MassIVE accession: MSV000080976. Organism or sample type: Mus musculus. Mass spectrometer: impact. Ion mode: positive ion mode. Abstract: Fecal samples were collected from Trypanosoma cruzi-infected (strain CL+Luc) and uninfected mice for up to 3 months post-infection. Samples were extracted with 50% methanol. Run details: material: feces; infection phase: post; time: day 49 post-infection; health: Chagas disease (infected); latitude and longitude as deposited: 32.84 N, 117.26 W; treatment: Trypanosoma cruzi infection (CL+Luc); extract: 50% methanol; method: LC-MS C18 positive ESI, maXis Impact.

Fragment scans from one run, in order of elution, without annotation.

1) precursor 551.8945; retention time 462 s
moz = { 117.058, 117.096, 131.073, 157.128, 175.138, 233.178, 331.208, 389.218, 389.256, 447.258, 505.302, 506.308, 525.356, 525.848 };
intensity = { 63, 81, 67, 36, 83, 34, 32, 42, 29, 76, 62, 40, 100, 28 };

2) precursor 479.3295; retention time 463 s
moz = { 165.094, 187.042, 191.108, 205.132, 283.179, 327.193, 395.262 };
intensity = { 72, 50, 54, 46, 100, 99, 48 };

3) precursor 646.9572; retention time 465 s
moz = { 99.085, 103.043, 103.081, 117.094, 131.075, 157.127, 175.137, 233.180, 279.235, 335.260, 336.257, 613.402, 613.906, 637.373 };
intensity = { 21, 30, 22, 67, 82, 25, 81, 26, 27, 100, 21, 40, 24, 17 };

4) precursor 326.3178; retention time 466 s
moz = { 81.078, 83.090, 93.075, 95.091, 97.106, 107.090, 109.106, 121.105, 135.121, 149.137, 247.247, 308.297, 309.284, 310.288 };
intensity = { 16, 16, 16, 34, 19, 14, 18, 18, 21, 14, 12, 100, 62, 13 };

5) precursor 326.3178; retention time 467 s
moz = { 62.067, 69.076, 81.075, 83.091, 93.075, 95.091, 97.107, 107.091, 109.105, 121.105, 135.121, 149.137, 308.298, 309.281 };
intensity = { 14, 14, 21, 32, 25, 32, 21, 12, 18, 29, 34, 14, 100, 65 };

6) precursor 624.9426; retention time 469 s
moz = { 103.043, 108.091, 115.080, 117.096, 175.137, 233.179, 313.202, 419.229, 477.270, 535.305, 540.009, 593.354, 622.027, 623.034 };
intensity = { 10, 7, 7, 24, 19, 8, 7, 7, 6, 9, 8, 6, 100, 14 };

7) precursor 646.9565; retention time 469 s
moz = { 103.043, 117.096, 131.076, 157.124, 175.137, 233.179, 347.171, 405.214, 463.254, 471.381, 472.382, 579.334, 637.377, 643.444 };
intensity = { 20, 100, 20, 21, 71, 25, 25, 27, 25, 65, 20, 21, 32, 30 };

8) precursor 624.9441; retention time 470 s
moz = { 103.043, 108.092, 117.095, 157.127, 175.137, 233.179, 419.225, 477.270, 540.010, 593.353, 598.402, 621.420, 622.030, 623.033 };
intensity = { 9, 6, 20, 6, 17, 7, 8, 7, 8, 8, 8, 7, 100, 16 };

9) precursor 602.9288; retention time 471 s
moz = { 87.049, 103.044, 108.091, 115.079, 117.095, 157.109, 165.095, 175.138, 233.177, 375.202, 433.240, 491.282, 549.331, 576.385 };
intensity = { 17, 40, 24, 14, 61, 19, 100, 53, 29, 21, 26, 18, 18, 20 };

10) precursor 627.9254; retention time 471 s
moz = { 103.043, 117.096, 131.074, 157.107, 175.136, 313.197, 331.212, 361.188, 389.249, 419.225, 477.264, 535.308, 594.348, 598.396 };
intensity = { 67, 100, 46, 38, 75, 37, 43, 40, 45, 62, 60, 45, 37, 54 };

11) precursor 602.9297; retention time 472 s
moz = { 87.048, 99.087, 103.043, 115.080, 117.095, 118.101, 157.127, 165.096, 175.137, 375.199, 389.254, 433.240, 491.277, 549.323 };
intensity = { 22, 28, 31, 34, 100, 22, 28, 86, 43, 28, 31, 49, 32, 36 };

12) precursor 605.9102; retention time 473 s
moz = { 99.086, 103.045, 117.097, 161.085, 165.095, 317.162, 375.199, 433.239, 447.291, 491.286, 549.319, 576.392, 576.891, 603.427 };
intensity = { 20, 20, 27, 30, 100, 21, 23, 33, 17, 24, 20, 28, 20, 23 };

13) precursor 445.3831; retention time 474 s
moz = { 121.107, 149.100, 150.104, 151.079, 152.083, 165.096, 189.132, 191.111, 205.121, 443.333 };
intensity = { 4, 100, 11, 55, 10, 3, 4, 15, 4, 6 };

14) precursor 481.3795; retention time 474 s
moz = { 125.061, 149.100, 179.078, 223.068, 224.066, 225.047, 281.051, 285.011, 298.093, 299.063, 300.066, 301.065, 479.296, 479.353 };
intensity = { 19, 45, 18, 67, 19, 52, 19, 20, 19, 100, 22, 22, 20, 54 };

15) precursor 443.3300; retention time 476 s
moz = { 121.106, 123.085, 123.120, 147.121, 149.101, 151.079, 152.085, 165.095, 177.095, 189.132, 191.111, 192.113, 205.125, 443.332 };
intensity = { 5, 6, 5, 5, 59, 100, 10, 6, 7, 5, 41, 6, 24, 5 };

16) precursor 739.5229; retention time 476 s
moz = { 86.102, 116.075, 117.096, 120.085, 233.170, 261.165, 263.142, 264.144, 346.277, 364.288, 459.360, 460.361, 737.487, 737.986 };
intensity = { 68, 42, 16, 54, 24, 15, 100, 16, 18, 17, 92, 29, 42, 42 };

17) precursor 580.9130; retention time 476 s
moz = { 117.059, 117.095, 157.106, 175.137, 233.176, 313.203, 389.215, 389.253, 447.255, 447.298, 505.302, 554.375, 554.878, 563.346 };
intensity = { 62, 92, 50, 100, 72, 40, 95, 42, 48, 64, 74, 62, 83, 54 };

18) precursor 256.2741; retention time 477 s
moz = { 74.066, 86.065, 88.080, 102.096, 116.110, 130.128, 144.139, 186.187 };
intensity = { 35, 11, 72, 100, 19, 15, 15, 12 };

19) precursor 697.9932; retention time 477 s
moz = { 81.037, 99.084, 103.043, 115.081, 117.096, 131.076, 157.107, 157.125, 175.137, 233.179, 255.162, 389.255, 449.236, 681.404 };
intensity = { 19, 17, 26, 33, 100, 18, 21, 26, 89, 48, 22, 20, 17, 20 };

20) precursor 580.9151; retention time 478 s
moz = { 109.107, 115.079, 117.058, 117.096, 157.101, 175.137, 389.258, 395.357, 448.265, 505.303, 506.305, 554.370, 554.870, 579.351 };
intensity = { 32, 37, 65, 83, 34, 68, 37, 58, 32, 48, 34, 66, 100, 36 };

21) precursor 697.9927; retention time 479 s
moz = { 87.050, 99.085, 108.092, 117.096, 131.074, 133.091, 157.126, 175.137, 233.178, 313.204, 507.277, 565.318, 623.362, 681.400 };
intensity = { 21, 33, 19, 100, 18, 23, 29, 60, 40, 17, 25, 22, 24, 20 };

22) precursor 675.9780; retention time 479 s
moz = { 87.048, 99.086, 108.090, 117.095, 131.074, 133.092, 157.125, 175.137, 186.128, 233.178, 347.171, 389.248, 580.342, 637.379 };
intensity = { 20, 16, 18, 100, 16, 20, 19, 68, 20, 32, 17, 16, 16, 17 };

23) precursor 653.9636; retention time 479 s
moz = { 87.049, 99.085, 103.044, 108.090, 117.096, 131.073, 157.127, 175.138, 186.126, 233.176, 389.253, 535.303, 593.353, 651.398 };
intensity = { 17, 17, 16, 28, 100, 22, 18, 60, 18, 37, 16, 15, 17, 20 };

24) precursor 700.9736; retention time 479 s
moz = { 103.043, 117.096, 175.137, 184.077, 186.128, 233.179, 313.204, 389.250, 391.194, 447.294, 449.238, 507.280, 623.364, 681.394 };
intensity = { 49, 100, 57, 64, 30, 35, 39, 36, 26, 26, 29, 26, 35, 35 };

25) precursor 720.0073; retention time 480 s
moz = { 103.044, 108.092, 117.096, 131.075, 157.113, 175.135, 176.137, 233.178, 306.280, 308.301, 319.133, 716.473, 716.975, 717.471 };
intensity = { 27, 28, 100, 35, 23, 96, 38, 32, 23, 27, 22, 96, 68, 30 };

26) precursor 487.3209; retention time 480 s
moz = { 95.091, 121.106, 123.122, 169.090, 181.089, 182.059, 195.105, 197.085, 198.087, 219.105, 231.103, 235.100, 237.114, 263.130 };
intensity = { 5, 6, 8, 5, 5, 5, 8, 100, 13, 6, 11, 6, 11, 6 };

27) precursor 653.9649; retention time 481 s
moz = { 99.085, 103.043, 115.079, 117.096, 157.126, 175.137, 233.178, 361.184, 389.252, 419.229, 477.269, 535.313, 593.354, 651.393 };
intensity = { 20, 33, 25, 100, 22, 73, 38, 22, 19, 22, 27, 26, 24, 27 };

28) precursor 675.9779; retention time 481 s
moz = { 87.050, 103.043, 108.090, 115.080, 117.096, 157.108, 157.123, 175.136, 233.177, 389.256, 447.294, 463.254, 521.293, 672.453 };
intensity = { 24, 32, 21, 31, 100, 25, 26, 56, 22, 30, 23, 25, 26, 27 };

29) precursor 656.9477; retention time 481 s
moz = { 103.044, 117.096, 157.109, 175.136, 186.130, 233.178, 313.203, 361.185, 389.251, 419.226, 477.269, 535.308, 593.349, 651.393 };
intensity = { 41, 100, 31, 77, 32, 30, 32, 39, 43, 37, 40, 32, 48, 47 };

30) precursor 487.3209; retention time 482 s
moz = { 95.091, 109.106, 123.122, 169.092, 181.091, 197.084, 198.086, 219.104, 231.104, 237.115, 249.111, 484.380, 485.358, 485.393 };
intensity = { 6, 9, 12, 8, 8, 100, 15, 7, 10, 8, 6, 14, 8, 9 };

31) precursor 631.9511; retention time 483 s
moz = { 87.050, 99.085, 103.044, 108.090, 117.095, 157.125, 161.083, 175.137, 186.128, 233.179, 433.243, 491.282, 549.328, 607.358 };
intensity = { 35, 26, 32, 30, 100, 30, 28, 52, 23, 45, 32, 25, 29, 29 };

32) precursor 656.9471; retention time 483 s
moz = { 103.044, 117.096, 147.070, 157.107, 157.126, 175.137, 186.126, 233.178, 389.253, 419.225, 447.293, 477.265, 535.306, 651.392 };
intensity = { 56, 100, 32, 36, 38, 77, 32, 38, 31, 57, 34, 42, 33, 41 };

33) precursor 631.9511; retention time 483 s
moz = { 99.086, 103.044, 117.095, 157.127, 161.086, 175.137, 186.128, 233.178, 375.202, 389.253, 433.240, 605.410, 607.369, 629.441 };
intensity = { 25, 41, 100, 30, 29, 71, 26, 35, 42, 25, 40, 29, 29, 25 };

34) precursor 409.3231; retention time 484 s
moz = { 107.090, 109.106, 121.106, 135.119, 149.100, 149.136, 151.079, 152.082, 165.095, 189.132, 191.109, 203.149, 203.182, 205.126 };
intensity = { 8, 9, 6, 8, 50, 7, 100, 10, 5, 23, 28, 5, 9, 6 };

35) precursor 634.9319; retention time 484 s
moz = { 117.096, 161.082, 175.136, 313.204, 371.244, 375.200, 389.261, 433.237, 447.293, 491.282, 549.319, 605.415, 607.368, 631.459 };
intensity = { 100, 35, 78, 42, 34, 37, 59, 45, 33, 43, 41, 35, 78, 60 };

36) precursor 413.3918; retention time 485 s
moz = { 121.106, 149.101, 150.104, 151.080, 175.115, 189.131, 190.135, 203.147 };
intensity = { 3, 100, 13, 8, 10, 44, 7, 5 };

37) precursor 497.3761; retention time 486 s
moz = { 89.065, 133.091, 135.121, 189.168, 283.185, 495.352 };
intensity = { 64, 100, 43, 42, 76, 63 };

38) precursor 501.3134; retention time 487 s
moz = { 197.087, 498.339, 498.371, 499.281, 499.344, 499.373 };
intensity = { 23, 16, 33, 17, 100, 95 };

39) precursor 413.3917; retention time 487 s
moz = { 121.106, 149.101, 150.105, 151.079, 175.116, 189.101, 189.131, 190.134, 191.113, 203.146 };
intensity = { 3, 100, 13, 9, 10, 4, 39, 7, 4, 4 };

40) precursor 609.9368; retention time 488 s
moz = { 99.087, 108.089, 115.080, 117.060, 117.096, 175.137, 186.128, 233.179, 279.234, 371.234, 389.219, 447.257, 563.341, 583.389 };
intensity = { 31, 30, 31, 34, 100, 81, 28, 46, 60, 30, 38, 91, 55, 38 };

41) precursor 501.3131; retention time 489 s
moz = { 499.343 };
intensity = { 100 };

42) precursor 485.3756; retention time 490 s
moz = { 186.066, 321.281, 322.283, 323.287, 482.261, 482.374, 483.270, 483.312, 483.382 };
intensity = { 3, 100, 21, 3, 5, 12, 4, 6, 94 };

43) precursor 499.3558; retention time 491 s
moz = { 113.101, 459.288, 481.334, 482.341, 496.340, 497.252, 497.292, 497.361 };
intensity = { 12, 13, 33, 13, 13, 12, 19, 100 };

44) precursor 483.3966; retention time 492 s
moz = { 321.277, 331.267, 399.327, 465.366, 481.257, 481.367 };
intensity = { 17, 6, 7, 4, 32, 100 };

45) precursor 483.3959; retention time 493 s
moz = { 187.041, 194.133, 321.279, 322.287, 451.358, 453.373, 454.376, 465.373, 466.373, 480.303, 480.345, 481.265, 481.366 };
intensity = { 11, 8, 85, 10, 9, 35, 13, 5, 6, 8, 6, 17, 100 };

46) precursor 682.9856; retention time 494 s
moz = { 87.049, 99.084, 103.044, 108.092, 115.081, 117.095, 157.107, 175.137, 233.179, 313.198, 389.253, 419.227, 477.268, 535.312 };
intensity = { 25, 22, 35, 31, 25, 100, 25, 70, 52, 24, 23, 35, 36, 24 };

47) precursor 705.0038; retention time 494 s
moz = { 99.086, 103.043, 108.092, 117.096, 157.108, 157.126, 175.137, 184.077, 233.176, 304.265, 347.168, 405.212, 637.375, 701.472 };
intensity = { 13, 21, 16, 48, 14, 22, 47, 100, 21, 17, 14, 15, 15, 16 };

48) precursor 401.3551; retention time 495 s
moz = { 95.090, 97.070, 109.070, 109.106, 110.073, 123.085, 133.106, 147.122, 149.137, 159.120, 161.136, 177.131, 299.239, 383.334 };
intensity = { 9, 61, 100, 8, 9, 18, 9, 8, 8, 8, 8, 9, 15, 26 };

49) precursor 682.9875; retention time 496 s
moz = { 99.085, 103.043, 108.091, 115.080, 117.095, 131.076, 133.092, 157.107, 157.127, 175.137, 233.180, 331.215, 651.394, 679.471 };
intensity = { 33, 21, 20, 40, 100, 24, 22, 20, 26, 61, 53, 24, 35, 51 };

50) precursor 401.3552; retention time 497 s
moz = { 97.070, 109.070, 109.106, 110.073, 121.106, 123.085, 133.106, 135.121, 147.121, 159.121, 177.131, 299.240, 365.323, 383.333 };
intensity = { 64, 100, 8, 8, 8, 19, 8, 9, 9, 9, 7, 13, 7, 23 };

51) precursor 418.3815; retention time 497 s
moz = { 106.067, 107.091, 109.105, 123.049, 123.125, 137.065, 149.062, 149.137, 159.122, 163.079, 163.152, 215.179, 384.292, 387.292 };
intensity = { 36, 35, 32, 100, 34, 53, 41, 43, 37, 32, 45, 30, 62, 32 };

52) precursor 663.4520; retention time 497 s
moz = { 103.044, 117.096, 118.100, 131.073, 175.137, 233.179, 331.209, 433.242, 491.285, 505.338, 549.324, 607.372, 661.355, 661.468 };
intensity = { 94, 100, 29, 28, 45, 42, 33, 36, 51, 34, 38, 31, 27, 51 };

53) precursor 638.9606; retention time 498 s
moz = { 99.083, 108.090, 117.060, 117.096, 157.125, 175.138, 233.180, 389.216, 447.260, 447.291, 505.338, 612.424, 612.914, 621.380 };
intensity = { 29, 25, 45, 100, 32, 51, 21, 22, 24, 22, 19, 34, 20, 18 };

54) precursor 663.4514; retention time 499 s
moz = { 99.084, 117.096, 131.075, 175.137, 233.179, 313.202, 447.295, 660.095, 660.426, 660.764, 661.103, 661.440 };
intensity = { 47, 91, 69, 94, 56, 33, 31, 59, 100, 50, 34, 48 };

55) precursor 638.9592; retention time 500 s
moz = { 87.049, 99.085, 117.058, 117.096, 175.138, 233.180, 389.254, 447.260, 447.295, 505.323, 563.335, 612.405, 612.917, 635.409 };
intensity = { 22, 23, 24, 100, 64, 21, 27, 50, 22, 25, 32, 30, 40, 21 };

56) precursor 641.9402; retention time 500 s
moz = { 117.059, 117.096, 157.110, 175.139, 186.128, 233.177, 313.203, 331.174, 389.223, 447.255, 505.303, 563.352, 612.408, 621.385 };
intensity = { 42, 100, 34, 68, 36, 31, 30, 32, 43, 43, 38, 46, 33, 40 };

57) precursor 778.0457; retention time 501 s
moz = { 99.085, 103.044, 108.089, 115.079, 117.096, 157.107, 157.126, 175.137, 233.178, 389.254, 435.220, 505.330, 609.343, 667.382 };
intensity = { 28, 24, 18, 28, 100, 24, 45, 65, 49, 22, 18, 21, 20, 20 };

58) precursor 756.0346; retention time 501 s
moz = { 87.050, 99.085, 103.043, 115.078, 117.096, 157.107, 157.127, 175.137, 186.128, 233.177, 447.294, 623.369, 681.408, 739.452 };
intensity = { 26, 21, 23, 32, 100, 16, 36, 87, 26, 32, 21, 23, 24, 20 };

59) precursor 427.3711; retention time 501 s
moz = { 135.085, 137.100, 149.100, 163.116, 165.095, 166.099, 175.115, 177.096, 189.095, 191.110, 203.109, 205.127, 219.141, 231.141 };
intensity = { 4, 4, 16, 9, 100, 11, 6, 13, 6, 7, 6, 16, 5, 4 };

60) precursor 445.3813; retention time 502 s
moz = { 137.101, 149.101, 163.118, 165.096, 166.098, 177.096, 179.111, 191.109, 203.108, 203.145, 205.125, 219.142, 231.144, 427.357 };
intensity = { 8, 13, 9, 100, 14, 14, 5, 20, 12, 6, 19, 6, 5, 12 };

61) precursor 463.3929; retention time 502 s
moz = { 149.100, 163.115, 165.095, 166.098, 175.115, 177.095, 189.094, 191.110, 203.108, 205.126, 219.142, 231.139, 427.357, 428.363 };
intensity = { 13, 8, 100, 16, 5, 13, 4, 13, 8, 22, 5, 6, 19, 8 };

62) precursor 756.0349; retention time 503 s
moz = { 99.084, 103.043, 108.092, 115.080, 117.096, 157.109, 157.127, 158.079, 175.138, 233.179, 389.254, 623.361, 681.404, 739.443 };
intensity = { 23, 20, 30, 19, 100, 30, 40, 19, 72, 51, 25, 23, 23, 28 };

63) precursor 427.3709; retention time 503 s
moz = { 69.077, 135.088, 137.101, 149.100, 163.116, 165.095, 166.099, 177.096, 189.096, 191.109, 201.132, 203.109, 205.126, 219.141 };
intensity = { 5, 5, 8, 20, 12, 100, 12, 13, 7, 18, 5, 6, 12, 8 };

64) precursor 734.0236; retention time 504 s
moz = { 87.050, 99.086, 103.045, 115.078, 117.095, 157.128, 175.137, 186.129, 233.178, 313.201, 389.253, 447.299, 463.253, 637.378 };
intensity = { 30, 58, 31, 44, 100, 48, 88, 42, 69, 37, 55, 37, 30, 29 };

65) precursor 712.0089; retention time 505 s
moz = { 87.050, 103.043, 108.090, 115.079, 117.095, 147.070, 157.126, 175.137, 233.177, 331.213, 389.251, 535.307, 651.393, 709.437 };
intensity = { 22, 39, 19, 27, 100, 19, 25, 68, 38, 21, 22, 21, 23, 28 };

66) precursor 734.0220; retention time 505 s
moz = { 99.086, 103.044, 115.082, 117.096, 157.126, 175.137, 186.128, 233.179, 306.284, 389.254, 447.296, 505.337, 637.382, 695.425 };
intensity = { 48, 35, 32, 100, 26, 92, 25, 38, 57, 31, 43, 33, 30, 27 };

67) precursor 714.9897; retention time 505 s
moz = { 103.044, 108.091, 117.096, 157.126, 175.135, 233.177, 331.214, 389.254, 419.224, 477.264, 535.310, 593.354, 651.392, 709.437 };
intensity = { 43, 29, 100, 31, 62, 58, 31, 47, 26, 34, 42, 42, 49, 44 };

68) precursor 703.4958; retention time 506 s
moz = { 87.049, 103.044, 117.096, 147.070, 157.124, 175.136, 184.077, 205.112, 233.177, 361.180, 419.232, 477.267, 593.351, 651.390 };
intensity = { 14, 18, 31, 15, 20, 18, 100, 17, 15, 13, 14, 14, 17, 20 };

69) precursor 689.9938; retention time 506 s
moz = { 103.045, 108.090, 117.095, 137.111, 161.085, 175.138, 186.129, 233.179, 389.256, 433.244, 447.296, 549.324, 607.374, 665.405 };
intensity = { 21, 19, 100, 17, 17, 60, 17, 46, 25, 23, 20, 20, 20, 19 };

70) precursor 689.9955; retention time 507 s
moz = { 87.050, 99.085, 103.044, 117.095, 157.126, 175.136, 186.128, 233.180, 375.196, 389.253, 433.238, 491.284, 549.327, 665.413 };
intensity = { 24, 26, 44, 100, 37, 49, 25, 46, 22, 20, 21, 22, 28, 30 };

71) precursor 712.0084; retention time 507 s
moz = { 99.086, 103.041, 117.096, 147.071, 157.124, 175.137, 233.180, 447.296, 477.267, 651.391, 708.483, 708.796, 709.122, 709.443 };
intensity = { 31, 32, 79, 31, 29, 100, 42, 34, 36, 31, 31, 30, 38, 48 };

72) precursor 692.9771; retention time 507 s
moz = { 99.087, 103.044, 115.079, 117.096, 175.137, 233.180, 313.201, 375.201, 389.251, 447.295, 491.282, 607.366, 665.406, 691.457 };
intensity = { 28, 28, 27, 100, 53, 41, 31, 32, 53, 43, 30, 43, 41, 32 };

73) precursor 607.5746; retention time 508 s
moz = { 109.106, 135.121, 149.137, 163.152, 189.167, 191.184, 203.183, 205.198, 217.199, 243.214, 257.228, 285.260, 369.354, 370.357 };
intensity = { 10, 12, 13, 10, 11, 8, 12, 10, 10, 11, 10, 14, 100, 34 };

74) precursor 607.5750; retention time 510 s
moz = { 109.106, 123.121, 135.121, 149.137, 163.153, 189.167, 203.182, 205.199, 217.198, 243.214, 257.229, 285.261, 369.354, 370.358 };
intensity = { 12, 11, 13, 15, 12, 14, 13, 12, 11, 11, 14, 13, 100, 31 };

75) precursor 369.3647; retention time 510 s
moz = { 95.091, 107.089, 109.106, 121.106, 123.121, 133.106, 135.122, 147.121, 149.136, 161.137, 163.152, 175.152, 189.168, 215.183 };
intensity = { 72, 47, 100, 52, 42, 39, 73, 39, 67, 52, 50, 49, 83, 38 };

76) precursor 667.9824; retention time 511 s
moz = { 99.085, 108.091, 115.079, 117.059, 117.095, 157.126, 175.137, 233.180, 447.255, 621.387, 641.440, 664.760, 665.102, 665.438 };
intensity = { 36, 34, 67, 54, 100, 34, 100, 52, 41, 33, 33, 44, 46, 35 };

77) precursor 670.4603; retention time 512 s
moz = { 117.058, 117.095, 157.111, 175.101, 175.136, 233.177, 313.204, 389.214, 389.250, 447.263, 505.304, 563.345, 621.380, 641.428 };
intensity = { 41, 100, 28, 28, 37, 37, 29, 35, 31, 58, 39, 52, 28, 41 };

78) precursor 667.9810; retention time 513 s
moz = { 87.050, 99.084, 115.081, 117.096, 175.138, 233.180, 331.212, 447.258, 505.300, 664.450, 664.766, 665.101, 665.425, 665.766 };
intensity = { 34, 55, 43, 100, 71, 71, 52, 47, 38, 84, 80, 77, 59, 43 };

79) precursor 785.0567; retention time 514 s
moz = { 99.085, 103.043, 115.080, 117.095, 157.109, 157.124, 175.137, 186.128, 233.177, 313.200, 389.257, 447.295, 739.446, 781.538 };
intensity = { 36, 24, 33, 79, 28, 31, 100, 24, 47, 22, 31, 23, 22, 30 };

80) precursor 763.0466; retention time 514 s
moz = { 103.044, 108.091, 115.081, 117.096, 157.110, 157.124, 175.137, 186.127, 233.178, 447.297, 463.256, 579.336, 695.419, 753.466 };
intensity = { 20, 18, 25, 100, 25, 28, 79, 16, 37, 22, 16, 19, 29, 24 };

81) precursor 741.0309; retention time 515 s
moz = { 99.085, 103.044, 108.090, 115.081, 117.096, 157.126, 175.136, 186.129, 233.178, 389.254, 447.295, 505.336, 651.391, 709.436 };
intensity = { 56, 25, 29, 24, 100, 50, 97, 44, 51, 53, 43, 29, 30, 28 };

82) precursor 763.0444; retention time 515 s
moz = { 99.085, 103.044, 117.096, 157.126, 175.137, 186.128, 233.178, 347.168, 389.255, 447.294, 521.293, 579.336, 695.415, 753.463 };
intensity = { 41, 24, 100, 48, 80, 26, 60, 22, 25, 24, 22, 22, 25, 32 };

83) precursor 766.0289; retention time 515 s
moz = { 117.095, 157.109, 157.125, 175.136, 186.127, 233.178, 389.253, 447.295, 463.248, 505.334, 521.297, 637.378, 695.414, 753.457 };
intensity = { 100, 37, 43, 59, 30, 35, 33, 32, 32, 30, 29, 33, 35, 39 };

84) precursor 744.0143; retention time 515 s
moz = { 99.085, 108.090, 117.095, 157.108, 175.138, 186.126, 215.149, 233.178, 389.255, 447.293, 535.308, 593.350, 651.390, 709.435 };
intensity = { 45, 36, 100, 47, 78, 52, 36, 65, 42, 51, 49, 39, 44, 61 };

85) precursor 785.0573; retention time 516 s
moz = { 87.049, 99.086, 103.043, 108.091, 115.079, 117.095, 157.126, 175.136, 233.179, 681.399, 781.026, 781.529, 782.031, 782.531 };
intensity = { 34, 38, 35, 29, 40, 100, 54, 100, 38, 30, 49, 100, 73, 32 };

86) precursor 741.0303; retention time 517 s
moz = { 99.086, 108.090, 115.081, 117.096, 157.126, 175.138, 233.178, 389.254, 447.296, 477.270, 505.339, 593.351, 621.419, 709.432 };
intensity = { 26, 35, 39, 100, 40, 79, 54, 42, 34, 22, 20, 26, 25, 23 };

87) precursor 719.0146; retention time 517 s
moz = { 99.085, 103.045, 108.092, 115.081, 117.096, 157.127, 175.137, 186.127, 233.178, 389.252, 433.241, 447.296, 607.372, 665.405 };
intensity = { 43, 25, 29, 35, 100, 50, 71, 34, 79, 27, 29, 31, 38, 30 };

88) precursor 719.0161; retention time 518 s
moz = { 99.086, 103.045, 108.091, 115.081, 117.096, 157.127, 175.137, 233.178, 291.216, 313.202, 433.242, 447.294, 549.331, 665.409 };
intensity = { 37, 34, 26, 23, 100, 38, 60, 49, 22, 24, 33, 25, 26, 34 };

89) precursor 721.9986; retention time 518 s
moz = { 99.086, 115.081, 117.096, 157.108, 157.127, 175.136, 186.129, 233.177, 389.251, 433.245, 491.279, 549.327, 607.367, 665.409 };
intensity = { 34, 36, 100, 45, 49, 65, 37, 37, 53, 31, 48, 49, 33, 40 };

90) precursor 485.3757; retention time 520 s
moz = { 482.366, 483.347 };
intensity = { 10, 100 };

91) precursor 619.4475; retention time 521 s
moz = { 87.050, 89.064, 117.094, 133.092, 175.135, 177.116, 233.178, 389.252, 447.293, 477.991, 540.005, 558.014, 563.376, 617.477 };
intensity = { 32, 34, 100, 30, 56, 37, 35, 57, 49, 40, 89, 45, 39, 35 };
